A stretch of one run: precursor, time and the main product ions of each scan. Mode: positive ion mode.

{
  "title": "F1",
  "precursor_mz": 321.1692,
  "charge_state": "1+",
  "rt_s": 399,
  "mz": [321.1703,303.1589,289.1520,261.1486,257.1534,243.1370,275.1641,173.0959,150.0549,215.1072,201.0906,272.1272,285.1481,159.1170,303.1977,171.1165,303.1241,157.1010,145.1013,201.1273,215.1434,187.1117],
  "I": [100,67,49,46,39,37,37,36,35,35,33,31,31,31,30,30,28,27,27,27,27,26]
}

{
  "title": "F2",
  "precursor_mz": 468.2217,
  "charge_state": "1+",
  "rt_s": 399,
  "mz": [433.1874,373.1644,355.1535,415.1707,387.1813,401.1580,451.2022,327.1588,419.1730,313.1435,391.1791,107.0855,295.1322,147.0806,341.1370,227.1073,447.3456,199.1114,281.1161,267.1378,341.1751,369.1689],
  "I": [100,65,65,58,53,46,46,45,44,40,38,35,34,34,33,32,32,31,31,30,30,30]
}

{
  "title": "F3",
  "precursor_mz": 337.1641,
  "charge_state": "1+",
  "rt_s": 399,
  "mz": [337.1634,319.1535,259.1328,273.1480,231.1369,217.1215,199.1114,291.1589,301.1427,157.1010,171.1166,245.1166,173.0957,189.0909,241.1221,119.0855,145.1012,213.1270,305.1391,231.1008,245.1530,277.1422],
  "I": [100,74,57,54,41,40,38,37,36,36,35,34,34,33,33,33,33,32,32,31,31,31]
}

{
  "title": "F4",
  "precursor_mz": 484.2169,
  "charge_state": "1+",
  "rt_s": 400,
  "mz": [449.1760,417.1502,371.1476,435.1618,389.1571,403.1765,431.1593,283.1316,325.1432,421.1877,399.1375,357.1318,467.1909,329.1380,447.3445,343.1541,311.1271,375.1406,119.0853,371.1838,109.0648,93.0698],
  "I": [100,74,71,65,64,61,57,52,51,50,50,49,49,47,45,43,43,42,40,40,39,39]
}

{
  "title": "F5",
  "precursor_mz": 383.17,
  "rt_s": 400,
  "mz": [383.1680,305.1375,287.1272,245.1167,259.1327,273.1112,291.1229,217.1219,135.0801,231.1014,333.1322,157.1009,173.0956,319.1531,213.0909,347.1480,227.1068,203.1063,199.1116,109.0648,273.1466,189.0908],
  "I": [100,78,74,72,57,55,54,54,52,51,50,49,48,48,48,47,47,46,46,46,44,44]
}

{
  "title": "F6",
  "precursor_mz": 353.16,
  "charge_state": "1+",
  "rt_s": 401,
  "mz": [353.1573,275.1276,215.1065,121.0647,243.1013,187.1114,335.1482,261.1117,229.1219,233.1169,257.1170,247.1329,173.0958,321.1347,107.0855,159.1168,289.1432,201.0907,307.1533,145.1011,161.0958,303.1217],
  "I": [100,45,43,33,33,33,32,31,31,31,29,29,29,29,27,27,25,24,24,24,22,22]
}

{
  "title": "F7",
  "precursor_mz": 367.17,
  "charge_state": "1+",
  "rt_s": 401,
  "mz": [367.1742,289.1428,229.1221,349.1637,303.1584,271.1326,201.0910,159.1166,215.1062,243.1381,335.1487,257.1173,201.1270,317.1379,187.1121,157.1008,285.1482,331.1529,289.1071,275.1281,211.1120,109.0646],
  "I": [100,83,71,70,67,61,57,55,53,53,53,50,49,49,48,48,48,48,46,46,45,45]
}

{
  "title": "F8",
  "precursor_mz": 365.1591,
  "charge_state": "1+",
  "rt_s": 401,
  "mz": [365.1577,287.1277,347.1850,347.1481,227.1066,157.1012,259.1328,245.1173,329.1743,333.1341,199.1117,319.1539,241.1220,301.1432,171.1163,305.1383,145.1009,109.0647,213.1273,119.0852,269.1184,185.0961],
  "I": [100,46,45,43,41,37,36,35,35,34,34,32,32,32,31,30,29,29,28,28,28,27]
}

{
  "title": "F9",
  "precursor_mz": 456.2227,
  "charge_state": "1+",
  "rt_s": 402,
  "mz": [421.1903,389.1609,361.1653,343.1539,407.1764,403.1755,375.1821,329.1382,361.1267,301.1433,407.1310,311.1275,287.1271,269.1169,447.3484,439.2026,315.1584,421.1438,315.1215,371.1482,215.1064,343.1172],
  "I": [100,84,72,67,64,60,58,52,49,46,43,43,43,42,41,41,40,39,38,37,36,36]
}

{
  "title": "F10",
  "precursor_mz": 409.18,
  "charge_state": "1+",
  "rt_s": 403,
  "mz": [409.1860,391.1750,331.1535,313.1425,271.1321,377.1637,109.0647,229.1221,359.1487,183.1164,119.0856,243.1370,285.1481,145.1011,345.1718,215.1060,211.1122,201.0909,257.1169,299.1275,107.0854,157.1011],
  "I": [100,63,58,52,44,43,43,42,41,40,40,39,39,38,38,38,37,37,37,37,37,35]
}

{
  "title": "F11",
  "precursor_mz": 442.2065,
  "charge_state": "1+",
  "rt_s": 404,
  "mz": [407.1677,393.1534,375.1420,347.1485,410.2285,329.1375,301.1425,361.1640,269.1167,315.1216,287.1270,365.1590,333.1326,389.1529,379.1764,389.2035,259.1328,425.1815,357.1306,319.1541,257.1179,241.1221],
  "I": [100,89,86,78,73,71,52,51,50,48,47,47,46,46,45,42,42,40,38,37,35,34]
}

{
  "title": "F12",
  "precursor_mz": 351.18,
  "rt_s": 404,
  "mz": [351.1798,333.1689,315.1582,287.1632,273.1478,227.1063,171.1165,231.1008,213.0907,157.1010,259.1320,245.1155,107.0855,305.1738,199.1112,273.1120,319.1186,255.1378,213.1266,159.1167,187.1116,119.0855],
  "I": [100,69,54,53,50,46,46,45,42,42,41,39,39,38,38,37,37,36,36,36,35,35]
}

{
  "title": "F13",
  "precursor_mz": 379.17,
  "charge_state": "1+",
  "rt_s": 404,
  "mz": [379.1743,361.1642,301.1426,315.1589,283.1322,319.1535,213.1272,241.1226,273.1477,343.1534,329.1378,255.1373,213.0912,173.0959,347.1492,157.1011,259.1329,199.1117,333.1698,187.1120,297.1477,287.1278],
  "I": [100,66,44,43,35,35,34,34,33,32,32,32,30,30,29,29,29,28,28,28,28,27]
}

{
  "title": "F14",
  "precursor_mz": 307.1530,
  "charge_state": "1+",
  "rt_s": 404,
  "mz": [307.1532,289.1429,289.1796,83.0492,261.1481,229.1220,173.0961,145.1011,187.1117,151.0751,201.1273,247.1319,107.0855,159.1168,215.1062,243.1377,275.1295,109.1011,109.0647,201.0909,123.0803,157.1012],
  "I": [100,39,38,33,32,32,31,31,29,29,28,27,26,26,26,25,25,23,22,22,21,20]
}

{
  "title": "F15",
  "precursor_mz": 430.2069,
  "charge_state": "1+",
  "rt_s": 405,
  "mz": [335.1483,381.1551,363.1428,303.1216,395.1688,317.1378,275.1275,345.1326,285.1116,243.1013,321.1327,331.1172,349.1645,377.1579,353.1588,257.1167,289.1068,289.1424,261.1119,233.1162,367.1780,167.0703],
  "I": [100,98,90,86,85,63,61,60,58,56,53,53,53,52,51,48,47,43,43,42,42,39]
}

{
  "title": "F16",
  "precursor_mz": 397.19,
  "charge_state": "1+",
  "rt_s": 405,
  "mz": [329.2422,301.1428,187.1444,115.0753,259.1326,397.1908,119.0854,319.1535,245.1164,171.1163,379.1751,109.0647,273.1482,347.1494,173.0957,145.1009,287.1271,261.1804,227.1069,203.1064,231.1005,199.1119],
  "I": [100,98,98,95,81,80,78,76,71,71,69,67,66,66,65,65,64,63,61,60,59,59]
}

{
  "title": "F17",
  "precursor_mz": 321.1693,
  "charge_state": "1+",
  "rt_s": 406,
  "mz": [321.1693,303.1585,257.1535,243.1376,285.1481,275.1639,261.1475,187.1114,215.1069,145.1012,159.1165,123.0803,173.0959,243.1008,215.1428,201.1275,109.0647,173.1324,201.0906,171.1168,261.1121,157.1009],
  "I": [100,68,52,44,43,43,40,36,35,34,32,32,30,29,28,28,28,28,28,27,27,26]
}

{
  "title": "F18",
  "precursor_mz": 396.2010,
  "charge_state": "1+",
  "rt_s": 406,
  "mz": [361.1641,379.1754,319.1536,301.1426,347.1486,333.1694,315.1582,343.1533,329.1375,283.1323,273.1480,364.1802,241.1217,255.1375,297.1481,287.1267,361.2014,257.1526,269.1524,185.0958,301.1064,227.1434],
  "I": [100,91,66,58,56,55,52,45,42,39,31,31,31,26,25,24,22,21,20,19,19,18]
}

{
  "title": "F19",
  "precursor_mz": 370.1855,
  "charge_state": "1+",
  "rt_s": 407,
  "mz": [335.1482,353.1588,338.1607,275.1273,321.1328,307.1532,289.1427,335.1849,303.1217,293.1377,317.1375,317.1744,243.1010,257.1169,229.1224,264.1236,215.1069,321.1693,187.1114,261.1130,233.1170,247.1332],
  "I": [100,89,75,68,67,62,58,58,55,52,41,38,36,35,33,33,33,33,31,30,29,29]
}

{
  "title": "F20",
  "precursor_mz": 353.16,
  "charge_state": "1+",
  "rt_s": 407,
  "mz": [353.1565,275.1265,215.1065,187.1116,229.1221,335.1468,201.0909,257.1175,243.1014,293.1374,173.0958,261.1114,159.1169,145.1009,233.1166,219.1012,205.1216,289.1421,335.1838,93.0698,247.1322,321.1336],
  "I": [100,30,26,26,24,21,19,19,19,19,18,18,17,17,16,16,16,16,15,15,15,15]
}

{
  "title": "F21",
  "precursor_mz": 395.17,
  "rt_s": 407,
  "mz": [395.1671,317.1379,257.1166,229.1226,299.1273,377.1555,271.1327,215.1070,331.1537,363.1440,93.0698,109.0647,107.0854,285.1120,239.1069,119.0853,131.0857,243.1378,157.1011,173.0958,243.1018,91.0542],
  "I": [100,48,46,42,42,41,41,39,38,38,38,36,35,35,33,33,33,32,32,32,32,31]
}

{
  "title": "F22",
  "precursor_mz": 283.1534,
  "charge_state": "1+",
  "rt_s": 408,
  "mz": [205.1220,163.0752,177.0908,191.0700,265.1431,177.1272,223.0958,205.0856,223.1318,135.0802,191.1063,251.1272,233.1173,251.0903,187.1114,163.1116,145.1011,159.1169,105.0698,149.0958,121.0647,283.1519],
  "I": [100,84,72,72,70,67,64,60,59,57,57,49,48,47,46,45,41,41,40,40,40,39]
}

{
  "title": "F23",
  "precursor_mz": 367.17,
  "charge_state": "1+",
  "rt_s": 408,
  "mz": [289.1429,367.1734,349.1645,229.1220,271.1325,303.1589,243.1372,317.1383,331.1532,173.0957,157.1012,275.1277,335.1506,159.0803,201.1274,145.1010,187.1113,285.1482,257.1528,321.1690,257.1173,105.0698],
  "I": [100,95,94,94,90,78,77,76,75,73,71,67,66,64,63,62,62,62,61,60,58,58]
}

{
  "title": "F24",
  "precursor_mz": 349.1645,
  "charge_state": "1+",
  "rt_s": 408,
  "mz": [349.1645,331.1533,331.1900,285.1483,271.1328,303.1585,243.1373,229.1220,257.1538,81.0699,119.0853,289.1434,317.1398,215.1068,157.1010,313.1427,187.1120,173.0959,171.1165,107.0854,159.1169,197.1324],
  "I": [100,52,35,35,35,34,33,29,28,28,28,25,25,25,25,24,23,23,22,22,21,21]
}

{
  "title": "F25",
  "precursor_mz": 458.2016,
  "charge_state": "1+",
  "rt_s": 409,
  "mz": [409.1437,363.1436,391.1337,423.1562,303.1223,331.1167,405.1948,377.1593,373.1670,345.1347,345.1661,331.1538,349.1273,317.1381,447.3480,285.1115,391.1842,271.0965,191.1062,359.1494,423.2052,313.1081],
  "I": [100,98,98,85,72,67,62,60,60,59,58,57,55,54,54,54,54,51,47,47,46,45]
}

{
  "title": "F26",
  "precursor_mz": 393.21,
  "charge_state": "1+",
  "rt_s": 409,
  "mz": [393.2057,131.0853,91.0541,79.0543,93.0698,375.1800,119.0856,315.1586,315.1219,297.1479,255.1380,269.1531,241.1224,105.0698,157.1012,107.0855,227.1069,329.1748,361.1230,283.1323,109.0649,171.1166],
  "I": [100,43,42,29,29,29,28,28,24,24,24,23,23,22,22,21,21,21,20,20,19,19]
}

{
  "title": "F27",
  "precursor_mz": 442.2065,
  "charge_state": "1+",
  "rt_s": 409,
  "mz": [410.2267,407.1664,347.1483,393.1539,375.1430,361.1645,329.1376,287.1275,315.1219,301.1429,365.1602,389.1545,269.1168,333.1321,241.1223,379.1747,255.1007,319.1537,357.1324,273.1116,315.1588,425.1801],
  "I": [100,98,96,91,85,70,68,66,62,59,58,51,50,47,47,46,45,44,43,43,43,40]
}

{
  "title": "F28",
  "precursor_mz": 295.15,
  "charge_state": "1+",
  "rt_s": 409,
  "mz": [295.1526,277.1428,231.1377,217.1219,175.1115,121.1010,189.1272,259.1325,203.1058,263.1266,235.1325,175.0753,119.0853,249.1479,189.0908,235.0953,191.1063,161.0959,171.1167,133.1010,245.1169,203.0691],
  "I": [100,68,56,51,48,46,45,44,41,40,40,39,37,36,35,33,32,32,32,31,30,30]
}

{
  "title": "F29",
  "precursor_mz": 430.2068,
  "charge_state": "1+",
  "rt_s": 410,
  "mz": [363.1435,381.1547,335.1485,395.1699,303.1216,317.1374,321.1329,275.1273,349.1306,345.1327,285.1118,349.1619,257.1176,289.1431,229.1220,289.1066,377.1561,243.1015,353.1604,215.1064,331.1170,168.1017],
  "I": [100,91,89,77,75,70,65,54,50,49,49,49,49,47,47,45,45,44,44,43,43,42]
}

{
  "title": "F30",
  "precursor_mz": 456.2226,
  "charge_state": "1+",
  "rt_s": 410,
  "mz": [421.1884,343.1539,389.1617,407.1751,361.1641,361.1286,375.1813,283.1320,329.1379,403.1721,301.1429,311.1277,371.1470,407.1310,315.1589,241.1234,315.1215,269.1168,456.2263,439.2036,255.1389,297.1482],
  "I": [100,89,88,80,78,64,62,61,61,60,59,57,56,54,53,52,49,47,46,46,46,46]
}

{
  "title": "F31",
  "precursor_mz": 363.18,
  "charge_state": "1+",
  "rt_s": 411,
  "mz": [363.1800,345.1697,299.1639,327.1588,285.1481,317.1748,257.1533,157.1013,331.1234,197.1318,303.1287,239.1432,211.1114,229.1218,303.1564,171.1170,271.1671,173.0959,267.1369,285.1121,243.1370,243.1005],
  "I": [100,71,50,44,43,37,34,34,31,31,30,30,29,29,28,28,28,26,26,26,26,26]
}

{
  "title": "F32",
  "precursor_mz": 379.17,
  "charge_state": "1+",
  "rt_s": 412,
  "mz": [379.1743,361.1639,301.1428,241.1221,315.1584,255.1378,333.1693,157.1010,343.1536,283.1324,319.1532,347.1504,199.1118,213.1270,227.1067,145.1010,107.0855,287.1277,273.1482,161.0959,269.1529,187.1114],
  "I": [100,47,45,35,34,33,33,32,30,29,28,28,28,27,27,26,26,25,25,24,24,24]
}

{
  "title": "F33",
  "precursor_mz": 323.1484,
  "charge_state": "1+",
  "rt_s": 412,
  "mz": [323.1468,217.1220,245.1167,305.1377,203.1061,157.1011,305.1740,263.1270,231.1013,161.0960,199.1116,291.1229,287.1638,159.1165,259.1320,277.1433,119.0853,185.0961,231.1376,171.1165,175.1114,273.1116],
  "I": [100,55,54,49,46,44,42,38,38,37,36,36,35,34,33,33,33,32,32,32,31,30]
}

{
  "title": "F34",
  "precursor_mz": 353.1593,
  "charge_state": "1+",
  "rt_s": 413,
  "mz": [353.1573,275.1274,215.1069,173.0957,335.1479,229.1221,139.0751,187.1114,303.1223,233.1171,119.0855,257.1175,335.1851,261.1112,201.0903,307.1539,145.1009,321.1344,159.1165,157.0859,247.1326,157.1010],
  "I": [100,65,56,52,46,44,42,42,41,40,39,38,37,36,36,35,35,34,34,33,33,32]
}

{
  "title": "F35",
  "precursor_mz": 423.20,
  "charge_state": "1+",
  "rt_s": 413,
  "mz": [327.1589,119.0855,345.1704,215.1067,285.1480,313.1432,225.1268,243.1007,109.0648,107.0851,345.1329,123.0804,243.1373,239.1074,241.1229,391.1312,405.1956,211.1116,299.1271,285.1121,203.1062,93.0699],
  "I": [100,95,88,86,85,85,85,83,81,81,81,79,78,77,76,74,74,73,73,73,71,71]
}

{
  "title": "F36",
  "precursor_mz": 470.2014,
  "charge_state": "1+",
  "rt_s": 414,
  "mz": [452.2279,435.2113,421.1496,417.1940,357.1701,403.1287,304.2100,403.1817,452.2988,447.3463,343.1546,389.1580,173.0960,375.1837,315.1223,435.1596,93.0698,385.1657,375.1414,145.1012,135.0803,329.1381],
  "I": [100,93,80,72,67,67,64,59,59,55,53,52,52,52,52,51,48,47,46,45,45,44]
}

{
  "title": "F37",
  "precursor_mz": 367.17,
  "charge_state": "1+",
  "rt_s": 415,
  "mz": [367.1748,229.1224,349.1648,289.1429,271.1330,187.1115,243.1382,247.1324,173.0957,201.0909,107.0855,215.1065,321.1694,317.1384,275.1276,335.1492,349.2225,303.1586,201.1274,161.0957,145.1009,189.0904],
  "I": [100,97,97,93,87,82,76,69,66,66,66,65,65,65,65,60,59,57,57,56,56,55]
}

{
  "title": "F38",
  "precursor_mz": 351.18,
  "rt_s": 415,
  "mz": [351.1797,333.1698,273.1480,287.1638,315.1581,203.1064,157.1013,159.1170,199.1117,185.0961,231.1010,255.1375,319.1172,187.1114,231.1366,273.1123,245.1163,259.1324,189.0906,227.1066,213.0912,119.0854],
  "I": [100,89,68,61,59,57,54,53,51,51,50,49,49,47,47,46,46,45,45,44,44,43]
}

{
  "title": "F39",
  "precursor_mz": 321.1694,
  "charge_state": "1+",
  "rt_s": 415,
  "mz": [321.1691,303.1585,243.1374,257.1533,275.1639,215.1069,201.0911,173.0962,261.1479,159.1167,145.1012,285.1484,187.1117,119.0853,139.0753,201.1271,215.1430,243.1010,229.1219,217.1220,171.1166,109.0647],
  "I": [100,75,43,41,37,34,33,32,32,31,30,30,30,29,29,28,28,26,26,25,25,25]
}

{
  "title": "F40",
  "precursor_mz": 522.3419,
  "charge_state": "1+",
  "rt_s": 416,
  "mz": [522.3423,110.0964,504.3316,434.3262,416.3154,486.3218,93.0698,109.0648,81.0699,91.0542,150.1279,105.0697,81.0336,95.0856,82.0653,133.1012,135.0804,151.0748,95.0492,79.0542,107.0853,145.1012],
  "I": [100,55,18,15,8,5,4,2,2,2,2,2,2,2,1,1,1,1,1,1,1,1]
}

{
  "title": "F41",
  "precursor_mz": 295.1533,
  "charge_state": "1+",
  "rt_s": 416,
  "mz": [295.1535,211.0963,277.1431,179.0702,217.1219,263.1276,133.1011,235.1319,151.0754,175.0752,175.1113,249.1481,189.1269,203.1063,161.0961,235.0956,189.0907,231.1375,245.1171,207.0653,203.0701,157.1008],
  "I": [100,60,57,53,40,32,32,31,30,28,27,24,23,22,22,21,21,20,20,19,19,19]
}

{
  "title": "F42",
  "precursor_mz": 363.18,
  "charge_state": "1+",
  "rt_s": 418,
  "mz": [363.1803,345.1702,285.1488,299.1643,317.1754,327.1594,257.1537,211.1116,243.1374,171.1165,225.1277,229.1217,135.0802,157.1010,303.1595,271.1663,239.1432,173.0955,271.1342,145.1010,267.1382,331.1185],
  "I": [100,64,42,41,37,36,35,33,31,30,29,27,27,26,26,26,26,25,25,25,24,24]
}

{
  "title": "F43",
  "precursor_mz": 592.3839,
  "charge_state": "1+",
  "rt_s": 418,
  "mz": [592.3842,140.1068,574.3736,122.0963,532.3629,514.3513,556.3630],
  "I": [100,92,13,8,5,3,2]
}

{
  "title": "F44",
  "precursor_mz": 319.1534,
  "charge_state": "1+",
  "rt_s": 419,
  "mz": [319.1531,301.1429,273.1483,213.1271,259.1322,241.1217,255.1374,199.1114,301.1792,171.1165,227.1433,145.1012,157.1007,173.0955,135.0800,185.0960,119.0856,159.1167,95.0854,185.1321,107.0854,227.1071],
  "I": [100,57,43,36,34,33,32,29,28,27,26,24,23,22,22,22,21,20,19,19,19,19]
}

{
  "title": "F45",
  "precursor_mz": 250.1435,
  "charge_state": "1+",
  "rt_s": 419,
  "mz": [250.1434,190.1224,97.0647,162.0911,162.1276,134.0962,191.1301,172.1117,176.1062,148.1117,94.0650,232.1327,218.1170,132.0805,154.0862,218.0815,161.0832],
  "I": [100,39,18,9,8,7,6,4,3,3,2,2,1,1,1,1,1]
}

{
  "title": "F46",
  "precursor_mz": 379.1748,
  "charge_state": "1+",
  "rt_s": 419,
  "mz": [379.1744,301.1430,361.1639,255.1381,315.1584,283.1325,241.1219,199.1112,347.1508,273.1485,213.1271,287.1277,329.1375,173.0960,203.1062,333.1696,157.1011,171.1167,245.1155,287.1636,269.1166,343.1534],
  "I": [100,48,41,38,34,33,33,32,31,30,30,30,29,28,27,26,26,26,26,25,25,24]
}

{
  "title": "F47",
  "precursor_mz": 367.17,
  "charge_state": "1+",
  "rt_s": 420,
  "mz": [367.1742,229.0607,243.1377,289.1427,349.1646,335.1498,317.1381,229.1223,271.1327,303.1586,201.0908,257.1171,173.0957,275.1273,119.0856,215.1066,187.1112,109.0646,307.1534,321.1689,159.1166,133.1009],
  "I": [100,84,78,73,69,66,62,60,59,58,56,54,52,51,50,48,47,46,46,46,45,45]
}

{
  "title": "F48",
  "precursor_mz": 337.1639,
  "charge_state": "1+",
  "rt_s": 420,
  "mz": [337.1632,259.1323,319.1534,231.1372,217.1218,245.1168,273.1480,277.1430,291.1585,145.1009,119.0853,199.1113,189.0905,301.1427,203.1065,213.1270,241.1220,161.0960,171.1166,159.1165,157.1007,231.1015],
  "I": [100,75,68,60,55,50,50,46,46,46,41,39,39,38,38,38,38,37,37,37,37,37]
}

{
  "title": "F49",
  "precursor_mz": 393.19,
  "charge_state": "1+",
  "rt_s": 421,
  "mz": [393.1914,375.1800,269.1531,315.1587,297.1481,255.1377,357.1695,227.1073,329.1747,255.1013,315.1216,361.1658,259.1331,361.1267,283.1324,173.0960,157.1009,93.0698,107.0854,343.1536,269.1174,159.0804],
  "I": [100,70,65,62,43,43,43,42,38,38,37,35,35,34,34,33,33,33,33,32,32,32]
}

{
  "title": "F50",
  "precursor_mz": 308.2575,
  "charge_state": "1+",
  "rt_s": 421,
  "mz": [308.2577,240.1955,104.0705,170.1174,116.0705,172.1330,238.1798,182.1538,184.1331,87.0440,98.0599,102.0549,86.0601,152.1067,166.1589,84.0808,276.1238,232.1410,276.0870,248.1289,291.1589,250.1508],
  "I": [100,74,58,42,39,38,32,18,18,15,15,10,6,6,5,5,4,4,3,3,3,3]
}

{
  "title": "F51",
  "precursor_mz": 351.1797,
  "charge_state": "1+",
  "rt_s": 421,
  "mz": [351.1794,333.1690,273.1477,165.0909,119.0853,315.1585,227.1424,287.1636,171.1165,245.1531,231.1013,95.0490,255.1380,185.0960,213.0909,185.1322,157.1012,93.0697,259.1329,301.1428,159.1165,273.1124],
  "I": [100,97,74,62,58,57,54,53,51,51,51,50,50,50,49,49,49,48,47,46,46,46]
}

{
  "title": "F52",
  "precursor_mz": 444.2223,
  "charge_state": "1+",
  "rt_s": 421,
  "mz": [377.1588,331.1533,349.1644,409.1887,395.1756,271.1327,359.1484,289.1065,395.1319,173.0958,317.1382,109.0647,363.1832,303.1226,349.1270,243.1013,299.1270,257.1165,317.1017,377.1200,289.1426,335.1161],
  "I": [100,84,83,72,68,68,66,60,58,57,56,55,54,54,53,50,50,49,49,49,46,46]
}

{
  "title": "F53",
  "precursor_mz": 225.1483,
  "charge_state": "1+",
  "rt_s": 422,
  "mz": [109.1011,149.0959,225.1486,121.1011,207.1377,147.1167,165.0908,189.1271,107.0854,119.0854,165.1271,123.0802,95.0854,167.1065,161.1323,105.0697,137.0960,99.0439,85.0648,131.0852,109.0647,151.0752],
  "I": [100,31,30,22,21,21,18,17,17,14,12,11,10,10,9,9,8,8,8,8,8,7]
}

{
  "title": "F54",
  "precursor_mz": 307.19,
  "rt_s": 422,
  "mz": [151.0752,307.1895,231.1376,207.1376,189.1272,289.1790,289.1429,187.1114,229.1217,247.1324,109.0648,201.1272,145.1010,249.1482,159.1168,173.0958,233.1169,261.1484,215.1066,119.0853,205.1221,161.0959],
  "I": [100,81,41,40,39,33,33,32,32,32,32,29,29,28,28,25,24,21,21,21,19,19]
}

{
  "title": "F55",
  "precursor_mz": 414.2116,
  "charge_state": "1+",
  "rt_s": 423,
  "mz": [379.1744,365.1589,347.1482,319.1536,301.1427,287.1273,361.1641,333.1694,397.1892,305.1377,273.1480,259.1321,329.1375,351.1796,319.1167,241.1228,337.1614,315.1582,231.1364,333.1320,365.1216,227.1068],
  "I": [100,90,84,83,65,57,53,52,44,44,43,43,42,41,37,37,34,33,32,31,31,31]
}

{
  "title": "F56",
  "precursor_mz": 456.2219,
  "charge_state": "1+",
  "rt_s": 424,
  "mz": [389.1600,421.1852,361.1647,407.1750,343.1532,131.0703,403.1716,329.1382,347.1488,371.1465,283.1319,447.3447,315.1590,301.1429,311.1265,269.1164,379.1772,173.0956,123.0801,439.2041,407.1308,393.1962],
  "I": [100,97,92,70,69,66,60,58,55,55,51,49,48,48,45,42,42,41,40,40,40,40]
}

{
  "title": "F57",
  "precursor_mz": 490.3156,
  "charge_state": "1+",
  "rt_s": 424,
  "mz": [490.3161,110.0964,472.3054,416.3158,93.0699,81.0699,454.2945,462.3206,81.0336,150.1277,109.0647,91.0543,82.0652,444.3101],
  "I": [100,87,40,10,5,3,3,3,3,2,2,2,2,2]
}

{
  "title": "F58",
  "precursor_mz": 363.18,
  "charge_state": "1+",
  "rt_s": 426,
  "mz": [363.1798,345.1697,299.1633,285.1480,317.1745,327.1581,303.1587,135.0802,257.1525,229.1214,225.1278,171.1165,239.1429,243.1379,157.1011,145.1008,105.0699,161.0959,271.1684,331.1555,173.0954,197.0954],
  "I": [100,60,44,42,38,35,27,26,26,26,25,25,25,25,24,23,23,23,23,22,22,22]
}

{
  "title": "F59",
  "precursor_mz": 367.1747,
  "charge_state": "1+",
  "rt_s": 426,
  "mz": [367.1740,289.1426,229.1221,243.1377,349.1646,335.1481,275.1273,317.1382,257.1173,271.1323,173.0958,215.1067,187.1116,303.1587,119.0855,247.1328,81.0699,201.0909,201.1270,159.1167,261.1483,107.0854],
  "I": [100,70,63,60,60,54,50,50,49,48,48,48,47,43,42,42,41,41,41,41,39,39]
}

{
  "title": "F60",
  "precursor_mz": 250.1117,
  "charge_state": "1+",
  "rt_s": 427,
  "mz": [182.0494,250.1118,194.0493,134.0459,165.0228,232.0967,218.0816],
  "I": [100,57,15,4,3,2,2]
}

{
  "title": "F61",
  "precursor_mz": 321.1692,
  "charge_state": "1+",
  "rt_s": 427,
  "mz": [321.1687,303.1586,243.1376,303.1977,261.1487,257.1536,285.1479,275.1638,201.0907,215.1069,159.1166,173.0959,215.1426,119.0854,229.1215,159.0802,145.1009,289.1433,261.1121,173.1324,109.0645,245.1168],
  "I": [100,61,36,34,33,32,30,28,27,27,27,27,25,24,24,24,23,23,23,23,22,22]
}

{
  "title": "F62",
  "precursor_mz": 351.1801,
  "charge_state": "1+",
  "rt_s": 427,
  "mz": [351.1799,333.1689,135.0440,287.1636,273.1482,101.0596,136.0474,145.1010,315.1580,245.1168,157.1012,231.1011,217.1220,213.1274,241.1219,119.0854,203.1063,187.1117,319.1538,255.1375,107.0854,305.1742],
  "I": [100,84,82,74,63,59,55,48,48,47,46,46,45,44,44,44,43,43,43,43,43,42]
}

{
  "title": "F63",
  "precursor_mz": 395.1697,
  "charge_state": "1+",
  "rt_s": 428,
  "mz": [395.1684,317.1382,257.1164,299.1267,345.1696,363.1434,285.1115,229.1219,377.2003,109.0648,215.1070,299.1635,271.1327,173.0958,189.0908,201.0914,107.0853,303.1215,243.1015,243.1374,119.0854,121.0645],
  "I": [100,56,41,36,35,35,35,35,34,34,34,33,33,32,32,31,29,29,29,29,27,27]
}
